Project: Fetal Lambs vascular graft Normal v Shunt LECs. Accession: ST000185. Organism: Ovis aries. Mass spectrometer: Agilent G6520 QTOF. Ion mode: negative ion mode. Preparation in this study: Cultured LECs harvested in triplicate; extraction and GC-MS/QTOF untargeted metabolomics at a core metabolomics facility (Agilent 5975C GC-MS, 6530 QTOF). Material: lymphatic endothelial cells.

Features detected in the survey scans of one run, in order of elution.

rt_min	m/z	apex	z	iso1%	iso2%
2.74	844.949	1.3e3	-	-	-
2.74	256.899	1.3e3	-	-	-
2.74	438.862	1.2e3	-	-	-
2.74	530.958	7.8e2	-	-	-
2.74	500.952	7.6e2	-	-	-
2.76	744.950	1.5e3	-	-	-
2.76	130.990	9.6e2	-	-	-
2.77	243.966	1.4e3	-	-	-
2.77	424.837	1.0e3	-	-	-
2.77	482.936	9.3e2	-	-	-
2.77	380.979	9.2e2	-	-	-
2.77	486.940	8.1e2	-	-	-
2.77	546.959	7.9e2	-	-	-
2.77	532.932	7.6e2	-	-	-
2.79	436.864	1.3e3	-	-	-
2.79	277.203	1.2e3	-	-	-
2.79	694.953	1.1e3	-	-	-
2.79	172.831	1.0e3	-	-	-
2.79	644.959	8.8e2	-	-	-
2.81	264.160	1.2e3	-	-	-
2.81	170.833	1.1e3	-	-	-
2.82	323.006	9.6e2	-	-	-
2.82	594.959	9.1e2	-	-	-
2.84	330.980	8.9e2	-	-	-
2.84	344.963	7.9e2	-	-	-
2.86	392.843	7.9e2	-	-	-
2.87	480.959	1.0e3	-	-	-
2.87	365.019	8.7e2	-	-	-
2.87	430.960	8.1e2	-	-	-
2.89	544.964	1.2e3	-	-	-
2.89	412.847	1.2e3	-	-	-
2.91	286.976	9.6e2	-	-	-
2.91	233.041	8.6e2	-	-	-
2.94	208.073	9.7e2	-	-	-
2.94	168.836	8.3e2	-	-	-
2.94	134.874	8.0e2	-	-	-
2.96	218.923	1.3e3	-	-	-
2.96	247.057	1.1e3	-	-	-
2.96	269.248	8.4e2	-	-	-
2.96	1036.068	8.2e2	-	-	-
2.96	468.893	8.2e2	-	-	-
2.97	176.928	1.3e3	-	-	-
2.97	165.001	1.1e3	-	-	-
2.97	396.220	9.4e2	-	-	-
2.97	189.003	9.3e2	-	-	-
3.01	280.984	1.4e3	-	-	-
3.01	136.872	1.1e3	-	-	-
3.01	361.010	1.0e3	-	-	-
3.02	278.944	1.3e3	-	-	-
3.02	881.024	1.2e3	-	-	-
3.02	241.969	9.9e2	-	-	-
3.02	380.970	8.8e2	-	-	-
3.02	249.151	8.3e2	-	-	-
3.02	844.945	7.8e2	-	-	-
3.04	192.882	1.6e3	-	-	-
3.04	436.859	1.3e3	-	-	-
3.04	445.187	1.1e3	-	-	-
3.04	172.828	1.1e3	-	-	-
3.04	323.011	1.0e3	-	-	-
3.04	855.974	1.0e3	-	-	-
3.04	180.998	1.0e3	-	-	-
3.04	424.842	9.8e2	-	-	-
3.04	161.002	9.6e2	-	-	-
3.04	396.841	9.1e2	-	-	-
3.06	412.840	1.2e3	-	-	-
3.06	285.040	8.1e2	-	-	-
3.07	440.855	1.0e3	-	-	-
3.07	330.975	9.0e2	-	-	-
3.07	363.004	8.1e2	-	-	-
3.09	794.946	8.5e2	-	-	-
3.12	252.905	1.1e3	-	-	-
3.12	424.838	1.0e3	-	-	-
3.12	1176.235	9.5e2	-	-	-
3.14	216.923	1.6e3	-	-	-
3.14	1016.988	1.3e3	-	-	-
3.14	412.846	1.2e3	1	43	-
3.14	174.955	9.1e2	-	-	-
3.14	158.920	7.8e2	-	-	-
3.16	280.234	1.4e3	-	-	-
3.16	184.959	9.0e2	-	-	-
3.16	482.931	7.6e2	-	-	-
3.16	303.989	7.6e2	-	-	-
3.17	156.951	1.0e3	-	-	-
3.17	218.927	9.9e2	-	-	-
3.19	416.805	1.0e3	-	-	-
3.21	394.845	1.1e3	-	-	-
3.21	189.000	9.8e2	-	-	-
3.21	186.967	9.7e2	-	-	-
3.21	473.242	8.4e2	-	-	-
3.21	352.851	7.8e2	-	-	-
3.21	194.986	7.8e2	-	-	-
3.24	365.021	8.6e2	-	-	-
3.26	247.060	1.4e3	-	-	-
3.26	412.840	1.3e3	-	-	-
3.26	180.993	1.2e3	-	-	-
3.26	422.849	1.1e3	-	-	-
3.26	158.916	8.8e2	-	-	-
3.27	339.203	1.0e3	-	-	-
3.27	780.028	8.9e2	-	-	-
3.27	782.999	7.9e2	-	-	-
